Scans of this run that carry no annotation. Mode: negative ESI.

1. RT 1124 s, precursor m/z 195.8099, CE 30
78.9574 = 4
92.9275 = 7
94.0948 = 2
102.9997 = 3
128.9948 = 2
130.9910 = 90
131.9949 = 4
133.0090 = 5
136.9806 = 4
149.9825 = 4
150.9787 = 7
152.9026 = 2
154.9915 = 7
160.8403 = 100
164.8350 = 4
175.0193 = 5
176.9010 = 3
177.0149 = 8
179.1904 = 2
195.8100 = 90

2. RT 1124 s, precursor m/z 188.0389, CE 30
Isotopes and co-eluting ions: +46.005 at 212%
57.9968 = 24
58.9931 = 43
61.9871 = 18
87.0067 = 17
92.9947 = 27
100.9518 = 87
115.9193 = 17
125.0958 = 26
130.0166 = 17
131.0123 = 22
141.8675 = 100
143.9314 = 15
144.9423 = 24
158.9855 = 26
166.9917 = 19
169.0095 = 19

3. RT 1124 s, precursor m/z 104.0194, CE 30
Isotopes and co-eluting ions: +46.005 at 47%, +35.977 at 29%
52.1507 = 52
59.6055 = 49
59.9325 = 47
62.3544 = 50
71.3363 = 100
91.8076 = 46

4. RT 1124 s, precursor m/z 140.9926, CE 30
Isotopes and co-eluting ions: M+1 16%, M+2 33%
68.1487 = 27
70.8479 = 100
76.8171 = 29
87.3386 = 29
108.9390 = 30

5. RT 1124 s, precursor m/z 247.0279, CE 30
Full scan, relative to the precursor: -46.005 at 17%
87.0051 = 7
101.0209 = 6
102.0041 = 8
102.9997 = 4
115.0190 = 4
116.0188 = 2
117.0149 = 2
130.0152 = 5
131.0123 = 3
155.0152 = 4
156.0122 = 7
172.0296 = 4
173.0274 = 45
174.0225 = 78
175.0193 = 3
176.9948 = 3
183.9993 = 13
185.8742 = 6
200.0220 = 5
201.0222 = 60
202.0177 = 100
206.9874 = 3
217.0334 = 15
218.0317 = 30
219.0267 = 18
220.0298 = 14
226.9917 = 4
230.0520 = 2

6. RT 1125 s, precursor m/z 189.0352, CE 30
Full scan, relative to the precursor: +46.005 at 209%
57.9968 = 57
58.9931 = 100
100.9526 = 50
101.9507 = 71
102.9908 = 7
104.0196 = 9
128.9948 = 9
131.0123 = 11
143.8643 = 24
144.0150 = 17
144.9423 = 15
145.9405 = 25
169.0074 = 19

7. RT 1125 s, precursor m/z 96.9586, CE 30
78.9574 = 80
79.9556 = 6
96.9584 = 100

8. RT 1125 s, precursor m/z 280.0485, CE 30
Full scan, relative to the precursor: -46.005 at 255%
102.9997 = 14
130.0155 = 76
131.0124 = 100
133.0076 = 13
147.0065 = 7
148.0267 = 39
149.0238 = 63
152.1148 = 7
217.0328 = 21
218.0311 = 92
219.0271 = 53
233.0430 = 13
240.9881 = 8
261.0396 = 12

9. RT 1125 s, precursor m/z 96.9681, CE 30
70.6436 = 5
78.9574 = 100
79.9557 = 7

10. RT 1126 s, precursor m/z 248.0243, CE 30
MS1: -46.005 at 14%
87.0051 = 3
89.0041 = 4
102.0036 = 4
103.0007 = 9
117.0161 = 3
130.0169 = 6
131.0124 = 6
156.0122 = 5
157.0095 = 3
173.0266 = 18
174.0240 = 79
175.0190 = 56
176.9948 = 4
184.0014 = 26
185.8742 = 4
201.0213 = 21
202.0195 = 100
203.0145 = 65
217.0359 = 9
218.0309 = 25
219.0264 = 16
220.0289 = 13
221.0263 = 9
228.9900 = 3
230.0553 = 2
231.0515 = 5
234.0450 = 2

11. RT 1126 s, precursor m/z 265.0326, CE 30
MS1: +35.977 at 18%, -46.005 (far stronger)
68.9942 = 6
102.0036 = 10
102.9998 = 44
119.0312 = 6
130.0150 = 22
131.0124 = 63
132.0208 = 14
133.0163 = 42
161.0203 = 5
174.0221 = 17
175.0192 = 32
201.0158 = 5
204.9908 = 8
217.0237 = 9
218.0323 = 54
219.0265 = 100
220.0326 = 11
221.0297 = 11
224.9971 = 5
229.8834 = 7
232.0474 = 10
233.0431 = 20
234.0247 = 7
235.0228 = 8
244.9830 = 13
246.0276 = 20
247.0251 = 24
248.0076 = 7

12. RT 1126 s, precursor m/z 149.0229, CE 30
71.0009 = 100
71.2781 = 37
85.0876 = 37
97.7226 = 58
128.7589 = 36
130.0166 = 38

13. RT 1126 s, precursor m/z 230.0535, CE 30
72.9597 = 2
78.9188 = 2
86.0085 = 8
87.0051 = 3
92.9947 = 3
99.9244 = 14
100.0248 = 7
127.0181 = 3
166.9917 = 5
180.9876 = 3
182.9855 = 4
185.0023 = 3
185.8739 = 22
190.9915 = 5
199.0223 = 3
208.9846 = 3
210.9992 = 6
211.8711 = 6
213.0401 = 4
230.0554 = 100

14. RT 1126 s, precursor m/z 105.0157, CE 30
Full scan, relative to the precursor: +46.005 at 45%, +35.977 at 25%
54.2912 = 22
61.3929 = 23
68.7281 = 25
70.4436 = 100
97.7171 = 34
105.0158 = 25

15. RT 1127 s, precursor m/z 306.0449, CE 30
130.0164 = 15
131.0122 = 21
145.0276 = 7
173.0268 = 14
174.0241 = 94
175.0191 = 100
217.0359 = 4
218.0310 = 3
220.9829 = 2
232.0474 = 4
243.0307 = 4
244.0293 = 14
245.0222 = 6
259.0390 = 4
261.0436 = 4
262.0380 = 18
263.0346 = 12
266.9879 = 4
287.0391 = 22
288.0331 = 58
289.0322 = 22
306.0480 = 4

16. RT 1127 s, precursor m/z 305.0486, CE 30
129.0198 = 3
130.0163 = 17
131.0123 = 16
144.0313 = 6
145.0282 = 13
146.9609 = 3
154.9915 = 3
159.0445 = 3
172.0296 = 2
173.0268 = 35
174.0240 = 100
175.0191 = 40
181.0084 = 4
216.0385 = 2
217.0328 = 2
220.9829 = 5
243.0307 = 7
244.0255 = 10
245.0230 = 3
258.0453 = 4
259.0390 = 4
260.0424 = 3
261.0433 = 12
262.0379 = 16
264.9882 = 4
286.0403 = 10
287.0390 = 51
288.0331 = 37

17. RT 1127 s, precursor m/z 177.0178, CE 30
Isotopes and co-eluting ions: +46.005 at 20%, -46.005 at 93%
62.9873 = 6
75.0240 = 10
78.9574 = 4
87.0051 = 9
92.9947 = 78
102.0036 = 11
103.0195 = 8
105.0158 = 4
112.0048 = 4
113.0007 = 67
130.0166 = 16
131.0134 = 65
132.0120 = 100
133.0061 = 5
141.8672 = 11
145.0284 = 11
146.0108 = 5
147.0082 = 16
147.9630 = 11
148.9650 = 7
156.9909 = 5
177.0192 = 44

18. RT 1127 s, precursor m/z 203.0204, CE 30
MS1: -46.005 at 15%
129.0198 = 7
130.0166 = 19
157.0151 = 37
158.0107 = 100

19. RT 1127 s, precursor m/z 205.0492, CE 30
130.0166 = 9
131.0123 = 23
158.0108 = 29
159.0083 = 100

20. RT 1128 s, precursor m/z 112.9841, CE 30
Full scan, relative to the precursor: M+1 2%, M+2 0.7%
68.9942 = 100
80.9156 = 2
112.9837 = 5

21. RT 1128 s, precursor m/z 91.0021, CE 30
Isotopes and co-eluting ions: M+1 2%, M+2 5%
65.5565 = 24
70.6346 = 100
77.8101 = 28

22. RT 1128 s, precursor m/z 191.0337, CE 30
58.9932 = 21
87.9237 = 5
101.9509 = 3
102.9472 = 100
103.9188 = 6
105.0157 = 7
111.0077 = 5
129.0196 = 5
130.0166 = 15
131.0121 = 6
133.0119 = 2
142.9910 = 2
145.0119 = 3
146.9372 = 33
160.8407 = 4
170.9858 = 6
174.0243 = 4

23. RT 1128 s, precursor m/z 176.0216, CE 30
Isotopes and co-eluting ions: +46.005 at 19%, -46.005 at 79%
92.9947 = 8
113.0007 = 8
118.9646 = 13
130.0164 = 6
131.0130 = 6
146.9607 = 100
147.9625 = 7
154.9915 = 2
160.9757 = 8
176.0226 = 7

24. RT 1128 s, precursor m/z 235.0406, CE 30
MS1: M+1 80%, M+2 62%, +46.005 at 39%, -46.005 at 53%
58.9931 = 6
87.0044 = 5
89.0035 = 29
102.0037 = 20
102.9997 = 100
104.0195 = 15
105.0155 = 15
127.0168 = 4
130.0152 = 7
131.0123 = 12
145.0284 = 12
150.9999 = 10
158.0108 = 12
159.0080 = 36
171.0069 = 9
173.0269 = 11
174.0242 = 25
175.0193 = 6
188.0388 = 31
189.0360 = 68
190.0337 = 4
191.0140 = 8
194.9862 = 7
214.9942 = 14
216.0385 = 7
217.0358 = 74
218.0310 = 96
235.0436 = 22

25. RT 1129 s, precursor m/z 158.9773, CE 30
87.0051 = 2
102.9877 = 5
105.0158 = 2
114.9874 = 7
130.0166 = 42
131.0122 = 100

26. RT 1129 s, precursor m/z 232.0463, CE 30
70.9884 = 1
86.0085 = 2
87.0050 = 6
99.9243 = 1
100.0248 = 1
101.0208 = 3
102.0037 = 2
103.0007 = 1
115.9193 = 2
116.9945 = 1
130.0152 = 1
131.0123 = 1
144.9241 = 1
145.0284 = 1
185.8742 = 1
187.0430 = 2
187.8707 = 1
200.0193 = 1
213.8684 = 1
214.0376 = 1
215.0330 = 1
232.0474 = 100

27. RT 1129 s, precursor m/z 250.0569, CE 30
87.0051 = 5
89.0033 = 6
102.9997 = 10
104.0195 = 6
105.0158 = 7
119.0312 = 6
131.0123 = 10
157.0096 = 12
159.1434 = 4
174.0221 = 7
175.0193 = 100
182.9855 = 5
185.0000 = 5
187.8707 = 6
189.0363 = 6
203.0147 = 86
204.0200 = 10
210.9992 = 5
217.0328 = 8
218.0310 = 31
219.0265 = 53
221.0266 = 13
228.9901 = 4
231.0515 = 8
232.0470 = 54
233.0427 = 32

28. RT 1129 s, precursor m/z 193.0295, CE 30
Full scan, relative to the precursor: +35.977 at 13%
61.9834 = 3
90.9319 = 39
102.9472 = 5
105.0148 = 3
105.9188 = 4
117.0161 = 3
128.9962 = 9
130.0166 = 44
131.0123 = 100
132.0122 = 10
146.0275 = 4
147.0232 = 18
149.0030 = 8
152.9959 = 6
158.8449 = 5
162.8380 = 11
173.0269 = 5
174.0245 = 15
175.0213 = 18
175.9055 = 6
176.0184 = 12

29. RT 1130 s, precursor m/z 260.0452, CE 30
128.0234 = 5
129.0198 = 57
130.0166 = 100
131.0122 = 28
174.9976 = 2
216.0385 = 10
217.0357 = 29
218.0308 = 10
242.0347 = 7
243.0304 = 13
260.0468 = 8

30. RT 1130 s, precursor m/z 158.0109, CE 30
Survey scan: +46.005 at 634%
86.9921 = 3
92.9947 = 2
102.9868 = 5
105.0158 = 2
114.9876 = 8
116.9381 = 2
129.0198 = 10
130.0153 = 99
131.0123 = 100
148.0262 = 2
149.0237 = 3
158.0108 = 24

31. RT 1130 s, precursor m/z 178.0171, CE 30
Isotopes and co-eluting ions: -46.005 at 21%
52.9148 = 2
92.9939 = 24
102.0036 = 8
102.9997 = 11
113.0008 = 18
115.0202 = 3
131.0130 = 17
132.0121 = 100
133.0075 = 81
134.0275 = 5
134.8748 = 4
134.9863 = 6
141.8672 = 7
145.0268 = 5
150.9524 = 9
158.0466 = 3
159.8772 = 3
178.0177 = 11

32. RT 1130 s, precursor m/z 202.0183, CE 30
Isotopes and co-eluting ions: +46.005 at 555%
75.0037 = 2
96.9593 = 2
113.9510 = 3
115.9313 = 4
116.9378 = 3
128.0233 = 3
129.0197 = 18
130.0166 = 2
139.0008 = 2
156.0189 = 12
157.0151 = 100
157.9411 = 4
173.0269 = 2
174.0243 = 3

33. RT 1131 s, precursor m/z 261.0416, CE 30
129.0198 = 27
130.0166 = 100
131.0122 = 63
216.0355 = 3
217.0328 = 17
218.0309 = 26
219.0269 = 4
243.0308 = 10
244.0255 = 8
261.0397 = 12

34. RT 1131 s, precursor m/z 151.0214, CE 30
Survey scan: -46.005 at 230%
92.9275 = 3
103.1267 = 2
104.0194 = 13
105.0158 = 100
106.0648 = 2
106.9887 = 5
122.9514 = 3
130.0168 = 18
131.0123 = 69
132.0122 = 5
148.9219 = 2
151.0192 = 7

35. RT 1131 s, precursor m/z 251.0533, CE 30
60.8895 = 8
71.8783 = 8
72.9532 = 8
79.9556 = 12
105.0158 = 24
119.0312 = 10
131.0123 = 10
147.0049 = 14
164.8992 = 9
167.0121 = 9
175.0193 = 22
177.0239 = 14
182.9878 = 11
189.0363 = 16
197.9851 = 11
208.0080 = 25
210.9992 = 16
218.0310 = 39
219.0262 = 65
231.0082 = 12
232.0466 = 69
233.0425 = 100
234.0417 = 12
237.0210 = 22
238.9210 = 57

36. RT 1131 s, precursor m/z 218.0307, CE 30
86.0085 = 2
87.0050 = 7
88.0075 = 1
89.0041 = 1
130.0166 = 1
143.0364 = 1
144.0315 = 6
145.0286 = 5
171.0302 = 2
172.0274 = 17
173.0224 = 15
199.0223 = 1
200.0201 = 2
201.0158 = 2
218.0310 = 100

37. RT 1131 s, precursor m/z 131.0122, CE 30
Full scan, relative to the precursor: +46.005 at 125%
57.0795 = 27
128.1623 = 36
131.0123 = 100

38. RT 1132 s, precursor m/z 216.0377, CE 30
85.0125 = 2
86.0085 = 11
87.0051 = 3
96.9593 = 1
108.1485 = 1
111.0074 = 1
113.0030 = 1
129.0184 = 1
130.0166 = 2
133.0090 = 2
143.0350 = 7
170.0332 = 2
171.0302 = 25
171.9547 = 2
185.1671 = 1
198.0273 = 2
199.0247 = 6
216.0385 = 100

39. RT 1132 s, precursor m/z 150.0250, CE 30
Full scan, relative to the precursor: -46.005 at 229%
90.9320 = 3
92.9275 = 5
104.0195 = 65
105.0156 = 100
129.0198 = 4
130.0164 = 66
131.0122 = 91
150.0226 = 8

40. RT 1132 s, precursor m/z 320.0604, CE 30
71.9344 = 17
113.0406 = 7
130.0166 = 25
131.0118 = 40
144.0313 = 10
145.0284 = 30
146.9609 = 10
173.0269 = 19
174.0242 = 100
175.0190 = 93
182.0663 = 8
188.0397 = 58
189.0357 = 54
214.9942 = 10
240.8959 = 9
245.0230 = 12
258.0414 = 17
259.0390 = 9
276.0549 = 10
277.0495 = 12
288.0338 = 32
289.0333 = 19
301.0565 = 39
302.0506 = 73
303.0486 = 34

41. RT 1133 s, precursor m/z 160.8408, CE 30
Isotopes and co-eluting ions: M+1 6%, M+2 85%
57.0329 = 2
87.0051 = 3
99.0434 = 2
104.0195 = 3
105.0157 = 7
115.0190 = 1
116.9276 = 7
118.9647 = 2
120.9902 = 1
130.0152 = 1
131.0123 = 3
131.9834 = 3
132.9798 = 15
146.9609 = 4
158.9361 = 2
160.8403 = 100

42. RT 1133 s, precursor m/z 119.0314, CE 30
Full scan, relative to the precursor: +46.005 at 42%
54.7264 = 95
58.8408 = 84
62.7519 = 85
67.9937 = 100
83.8251 = 88
91.7626 = 91

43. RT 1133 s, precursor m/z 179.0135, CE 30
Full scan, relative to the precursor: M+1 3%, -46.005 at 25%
78.9574 = 2
89.0041 = 4
90.9230 = 3
91.9212 = 3
92.9947 = 3
102.0036 = 3
102.9998 = 10
108.0174 = 2
122.9578 = 2
132.0119 = 45
133.0074 = 100
134.8733 = 5
134.9862 = 13
135.9118 = 3
143.8643 = 5
150.9517 = 9
158.9874 = 2
179.0131 = 7

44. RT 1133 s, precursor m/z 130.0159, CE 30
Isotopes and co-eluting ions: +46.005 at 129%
57.1872 = 47
71.3506 = 100
87.0436 = 46
94.7694 = 45
130.0166 = 64

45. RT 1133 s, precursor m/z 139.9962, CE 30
51.2516 = 93
52.5784 = 76
81.9436 = 78
83.4240 = 100
113.6415 = 80
114.4838 = 88

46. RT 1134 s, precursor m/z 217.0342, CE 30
50.0253 = 1
85.0125 = 1
86.0084 = 6
87.0052 = 6
130.0152 = 1
131.0123 = 1
143.0348 = 2
144.0312 = 6
145.0267 = 1
171.0304 = 7
172.0273 = 19
199.0223 = 2
200.0185 = 4
217.0328 = 100

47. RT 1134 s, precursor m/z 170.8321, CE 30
71.9211 = 2
112.9438 = 2
124.9805 = 5
125.8825 = 3
126.8797 = 33
127.0005 = 3
132.8665 = 4
134.8646 = 13
136.8621 = 3
141.0677 = 2
143.0348 = 6
144.0313 = 5
170.8331 = 100

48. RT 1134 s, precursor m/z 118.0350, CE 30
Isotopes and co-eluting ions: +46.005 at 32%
56.9822 = 34
70.5390 = 100
97.7217 = 39

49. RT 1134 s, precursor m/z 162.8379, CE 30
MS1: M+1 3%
61.0087 = 2
88.0075 = 2
89.0035 = 7
92.9938 = 2
103.0007 = 2
116.9981 = 3
118.9906 = 15
130.0166 = 3
131.0123 = 4
142.9910 = 5
144.0313 = 4
145.0268 = 1
162.8379 = 100

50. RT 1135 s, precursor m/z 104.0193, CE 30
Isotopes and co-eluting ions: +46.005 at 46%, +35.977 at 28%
56.6779 = 17
70.3727 = 100
82.3057 = 17
96.2111 = 19
97.7226 = 31

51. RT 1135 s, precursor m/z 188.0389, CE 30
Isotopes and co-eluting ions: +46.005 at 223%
57.9968 = 20
58.9931 = 47
71.9101 = 20
72.9591 = 21
92.9947 = 28
99.9243 = 41
100.9517 = 100
120.9889 = 19
123.0057 = 23
125.0958 = 25
141.8672 = 85
144.9407 = 39

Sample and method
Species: Homo sapiens
Mass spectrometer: Agilent 6545 QTOF
Sample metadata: strain: MDA-MB-231; material: breast cancer cells; extract: 80% methanol; genotype: KDM2B knockdown (shKDM2B); chromatography: Reversed phase; Agilent InfityLab Poroshell 120 SB-C18 (100 x 2.1mm, 2.7um)
Data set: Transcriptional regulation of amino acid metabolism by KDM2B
